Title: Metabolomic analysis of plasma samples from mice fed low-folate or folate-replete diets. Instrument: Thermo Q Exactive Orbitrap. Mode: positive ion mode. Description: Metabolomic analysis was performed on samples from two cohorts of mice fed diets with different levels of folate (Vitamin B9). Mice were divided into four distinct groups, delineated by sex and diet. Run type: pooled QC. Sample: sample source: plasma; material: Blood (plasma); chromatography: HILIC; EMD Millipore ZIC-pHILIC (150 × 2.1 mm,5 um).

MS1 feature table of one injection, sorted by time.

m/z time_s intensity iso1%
147.076 411 1.2e5 -
364.053 411 1.0e5 -
286.153 411 1.0e5 -
136.076 411 8.5e4 -
280.139 412 9.7e5 13
114.055 412 6.7e5 -
100.112 412 2.3e5 -
405.199 412 2.3e5 -
189.149 412 1.8e5 -
205.138 412 1.4e5 -
234.072 412 1.3e5 -
525.375 412 1.1e5 -
170.118 412 1.1e5 -
619.185 412 1.1e5 -
113.060 412 1.0e5 -
140.048 413 9.9e5 -
93.045 413 2.8e5 -
729.869 413 2.7e5 -
367.150 413 2.7e5 -
261.121 413 1.9e5 -
893.433 413 1.8e5 -
243.997 413 1.4e5 -
94.052 413 1.2e5 -
396.916 413 1.2e5 -
447.347 413 1.2e5 -
87.511 413 1.1e5 -
878.104 414 4.6e5 -
319.136 414 1.9e5 -
113.071 414 1.8e5 -
828.645 414 1.4e5 -
656.169 414 1.1e5 -
132.066 414 1.1e5 -
389.131 414 1.1e5 -
192.131 414 1.0e5 -
205.118 414 1.0e5 -
233.915 416 8.9e5 -
188.128 416 5.2e5 -
139.093 416 4.6e5 -
74.024 416 4.5e5 -
240.095 416 4.5e5 -
302.121 416 3.9e5 -
218.114 416 3.9e5 -
212.177 416 3.2e5 -
212.109 416 3.0e5 -
423.183 416 2.8e5 -
217.068 416 1.9e5 -
212.078 416 1.9e5 -
182.102 416 1.5e5 -
240.142 416 1.4e5 -
110.071 416 1.0e5 -
497.343 416 9.8e4 -
187.058 417 1.2e6 -
201.087 417 6.2e5 -
159.077 417 4.7e5 -
245.077 417 4.0e5 -
209.056 417 2.8e5 -
150.027 417 2.7e5 -
615.184 417 1.5e5 -
232.118 417 1.3e5 -
203.053 417 1.1e5 -
249.185 417 9.3e4 -
732.553 418 1.4e5 -
283.032 418 1.3e5 -
478.147 418 1.3e5 -
627.534 418 1.1e5 -
161.096 418 1.1e5 -
768.657 419 3.1e5 -
128.954 419 2.1e5 -
295.186 419 1.7e5 -
208.118 419 1.7e5 -
147.984 419 1.2e5 -
102.091 419 8.5e4 -
160.097 420 5.6e5 -
188.103 420 3.4e5 -
142.159 420 1.2e5 -
115.075 420 9.4e4 -
217.155 421 8.6e5 12
197.129 421 3.7e5 -
212.082 421 3.1e5 -
764.119 421 2.5e5 -
104.074 421 1.2e5 -
166.072 423 5.9e5 -
870.417 423 5.2e5 62
111.055 423 3.2e5 -
184.108 423 1.9e5 -
84.396 423 1.2e5 -
297.144 423 1.2e5 -
170.056 423 9.1e4 -
84.081 424 6.0e5 -
729.368 425 3.4e5 -
341.174 425 1.8e5 -
120.066 425 1.3e5 -
219.174 425 1.2e5 -
237.196 425 1.2e5 -
129.102 426 8.0e5 -
258.189 426 4.8e5 -
768.907 426 3.3e5 -
273.048 426 1.5e5 -
735.571 426 1.3e5 -
524.216 426 1.2e5 -
87.510 426 1.2e5 -
107.070 426 1.0e5 -
657.202 427 1.9e5 -
196.064 427 1.3e5 -
84.396 427 1.2e5 -
202.065 427 1.1e5 -
118.081 429 5.2e5 -
283.126 429 3.9e5 -
301.150 429 2.7e5 -
118.078 429 1.6e5 -
168.066 429 1.4e5 -
980.763 429 1.3e5 -
520.340 429 1.3e5 -
192.075 429 1.2e5 -
731.259 429 1.2e5 -
439.210 429 9.4e4 -
871.132 430 7.1e5 -
835.017 430 6.1e5 -
126.103 430 5.4e5 -
257.074 430 4.8e5 -
769.158 430 4.6e5 -
87.399 430 3.1e5 -
273.041 430 2.5e5 -
232.014 430 1.8e5 -
84.508 430 1.8e5 -
421.200 430 1.7e5 -
170.084 430 1.3e5 -
207.019 430 1.2e5 -
84.620 430 8.7e4 -
500.297 431 5.0e5 34
262.091 431 4.7e5 -
910.934 431 4.6e5 -
159.113 431 4.1e5 -
614.180 431 3.5e5 -
772.583 431 2.3e5 61
221.034 431 2.0e5 -
837.614 431 2.0e5 -
878.887 431 1.8e5 -
396.168 431 1.6e5 -
212.113 431 1.6e5 -
317.111 431 1.5e5 -
223.033 431 1.1e5 -
86.951 431 9.5e4 -
314.139 431 9.4e4 -
870.846 432 1.2e6 -
927.685 432 8.1e5 -
212.087 432 7.0e5 -
835.217 432 5.0e5 -
893.576 432 3.3e5 -
72.083 432 2.9e5 -
870.273 432 2.3e5 -
911.434 432 2.3e5 -
967.029 432 1.8e5 -
72.097 432 1.7e5 -
854.698 432 1.7e5 -
416.028 432 1.6e5 -
811.666 432 1.5e5 -
981.334 432 1.5e5 -
769.659 432 9.8e4 -
135.143 432 8.8e4 -
870.989 433 1.0e6 -
162.050 433 5.4e5 -
871.276 433 4.8e5 -
123.097 433 3.8e5 -
119.083 433 3.8e5 -
96.081 433 3.3e5 -
171.090 433 3.3e5 -
986.369 433 2.5e5 -
867.109 433 2.4e5 -
176.128 433 2.3e5 -
109.076 433 2.0e5 -
118.094 433 2.0e5 -
985.476 433 1.9e5 -
373.138 433 1.9e5 -
72.064 433 1.8e5 -
76.088 433 1.6e5 -
73.078 433 1.5e5 -
275.039 433 1.5e5 -
374.213 433 1.2e5 -
394.189 433 1.1e5 -
834.816 434 8.0e5 -
118.082 434 6.5e5 -
118.090 434 5.7e5 -
910.682 434 5.3e5 -
118.052 434 4.4e5 -
854.840 434 3.7e5 -
910.432 434 2.2e5 -
739.268 434 1.8e5 -
301.111 434 1.3e5 -
90.066 434 1.2e5 -
198.112 434 1.1e5 -
927.573 436 9.6e5 -
872.849 436 9.4e5 -
876.772 436 3.8e5 -
356.218 436 2.3e5 -
422.184 436 1.7e5 -
245.150 436 1.3e5 -
227.139 437 9.7e5 17
893.004 437 8.3e5 -
212.105 437 5.5e5 -
969.363 437 5.0e5 -
926.906 437 4.4e5 50
187.108 437 3.6e5 -
758.741 437 2.9e5 -
876.663 437 2.6e5 -
249.127 437 1.5e5 -
985.644 437 1.4e5 -
969.919 437 1.4e5 -
836.814 437 1.1e5 -
814.686 437 9.9e4 -
175.023 437 9.5e4 -
110.071 437 8.6e4 -
834.716 438 1.1e6 -
834.516 438 7.8e5 -
911.184 438 4.5e5 -
166.098 438 4.3e5 -
834.317 438 3.7e5 -
759.014 438 1.3e5 -
244.094 438 1.0e5 -
115.075 438 9.7e4 -
168.065 438 9.2e4 -
306.081 439 1.2e6 -
873.706 439 6.0e5 -
764.243 439 5.8e5 -
158.045 439 1.8e5 -
190.107 439 1.6e5 -
981.705 439 1.5e5 -
927.129 440 1.1e6 -
873.565 440 8.0e5 -
127.050 440 4.6e5 -
175.071 440 2.6e5 -
892.718 442 5.1e5 -
876.994 442 5.1e5 -
322.054 442 4.5e5 -
763.868 442 2.9e5 144
873.993 442 2.8e5 -
835.117 442 2.6e5 -
144.102 442 2.3e5 -
81.045 442 1.7e5 -
151.096 442 1.1e5 -
116.065 443 7.7e5 -
892.860 443 7.2e5 -
116.103 443 5.8e5 -
968.028 443 1.8e5 -
198.974 443 1.7e5 -
966.581 443 1.3e5 -
172.153 443 1.2e5 -
904.588 443 1.0e5 -
116.037 444 8.5e5 -
927.018 444 7.6e5 -
834.916 444 6.3e5 -
120.102 444 2.8e5 -
304.175 444 2.3e5 -
874.133 444 2.2e5 -
307.084 444 1.7e5 -
332.145 444 1.4e5 -
171.109 444 1.1e5 -
764.118 445 6.0e5 -
155.010 445 4.3e5 -
498.281 445 3.1e5 -
74.060 445 1.3e5 -
420.332 445 1.1e5 -
116.038 446 1.2e6 -
333.172 446 3.3e5 -
116.058 446 2.6e5 -
871.521 446 2.5e5 -
107.070 446 1.4e5 -
966.365 446 1.1e5 -
163.075 446 1.0e5 -
219.019 447 6.8e5 -
876.885 447 4.2e5 -
872.705 447 3.5e5 -
221.017 447 2.9e5 -
231.134 447 2.6e5 -
986.494 447 2.0e5 -
781.629 447 1.4e5 -
272.150 447 1.3e5 -
893.146 449 7.7e5 -
160.034 449 7.7e5 -
834.416 449 5.9e5 -
138.053 449 5.9e5 -
870.271 449 2.7e5 -
74.072 449 1.7e5 -
278.123 449 1.6e5 -
177.087 449 1.3e5 -
297.079 449 1.2e5 -
163.111 449 1.1e5 -
737.252 450 4.0e5 53
729.243 450 2.0e5 -
173.165 450 1.4e5 -
241.154 451 5.4e5 -
157.097 451 5.2e5 -
116.084 451 3.8e5 -
121.087 451 3.1e5 -
194.048 451 2.7e5 -
129.066 451 1.1e5 -
107.644 451 1.1e5 -
871.131 452 2.9e5 -
144.066 452 1.5e5 -
227.079 452 1.1e5 -
107.632 452 1.1e5 -
217.118 453 3.5e5 -
224.113 453 2.3e5 -
252.048 453 2.0e5 -
876.661 453 1.8e5 -
130.067 455 4.2e5 -
117.077 455 2.5e5 -
328.162 455 2.4e5 -
911.434 455 2.3e5 -
963.471 455 2.2e5 -
969.252 456 7.8e5 -
217.155 456 6.2e5 -
211.105 456 4.5e5 -
969.363 456 4.5e5 -
122.081 457 9.5e5 -
126.091 457 3.0e5 -
182.072 457 2.6e5 -
969.586 458 2.8e5 -
764.370 458 2.5e5 -
453.234 458 2.1e5 -
113.035 458 1.8e5 -
315.082 458 1.6e5 -
107.645 458 1.6e5 -
226.045 459 9.1e5 -
797.249 459 6.7e5 -
963.361 459 2.8e5 -
182.088 459 2.5e5 -
175.058 459 1.8e5 -
107.607 459 1.5e5 -
893.433 460 4.3e5 -
251.054 460 2.3e5 -
107.620 460 2.0e5 -
193.095 460 1.8e5 -
107.632 460 1.6e5 -
194.113 460 1.5e5 -
219.134 462 7.9e5 -
971.141 462 7.0e5 -
121.065 462 5.9e5 -
236.073 462 5.2e5 -
872.225 462 4.6e5 -
212.080 462 2.8e5 -
183.078 462 2.8e5 -
118.065 463 9.3e5 -
872.126 463 6.1e5 -
212.105 463 5.9e5 -
173.082 463 5.3e5 -
137.060 463 4.3e5 -
874.751 463 4.1e5 -
798.252 463 3.8e5 -
95.049 463 3.7e5 -
289.139 463 2.6e5 -
966.472 463 2.6e5 -
960.356 463 2.3e5 -
764.495 463 2.0e5 -
437.132 463 1.7e5 -
129.064 463 1.7e5 -
223.108 463 1.7e5 -
893.290 464 6.4e5 -
646.731 464 5.5e5 -
91.054 464 4.7e5 -
182.073 464 4.5e5 -
782.937 464 3.8e5 -
260.059 464 1.9e5 -
143.082 465 8.9e5 -
144.096 465 5.5e5 -
204.063 465 5.2e5 -
184.085 465 2.4e5 -
182.092 465 2.4e5 -
129.092 465 2.2e5 -
107.608 465 2.1e5 -
136.070 465 2.0e5 -
783.508 465 2.0e5 -
966.691 466 4.7e5 -
871.625 466 4.0e5 -
807.275 466 3.3e5 -
783.755 466 3.0e5 -
971.030 468 1.1e6 22
971.362 468 4.7e5 87
826.377 468 4.4e5 -
141.066 468 2.3e5 -
171.090 468 1.5e5 -
743.590 469 8.1e5 -
874.130 469 6.2e5 -
871.423 469 5.0e5 -
794.117 469 4.1e5 -
875.728 469 2.0e5 -
875.230 470 9.0e5 -
675.991 470 6.1e5 -
133.061 470 3.3e5 -
782.621 470 3.2e5 -
115.050 470 2.7e5 -
676.265 471 5.3e5 -
971.251 471 5.3e5 -
180.069 471 2.1e5 -
871.826 472 6.1e5 -
874.028 472 5.4e5 87
445.165 472 4.8e5 -
763.993 472 3.7e5 -
972.478 472 2.7e5 164
161.092 473 1.1e6 -
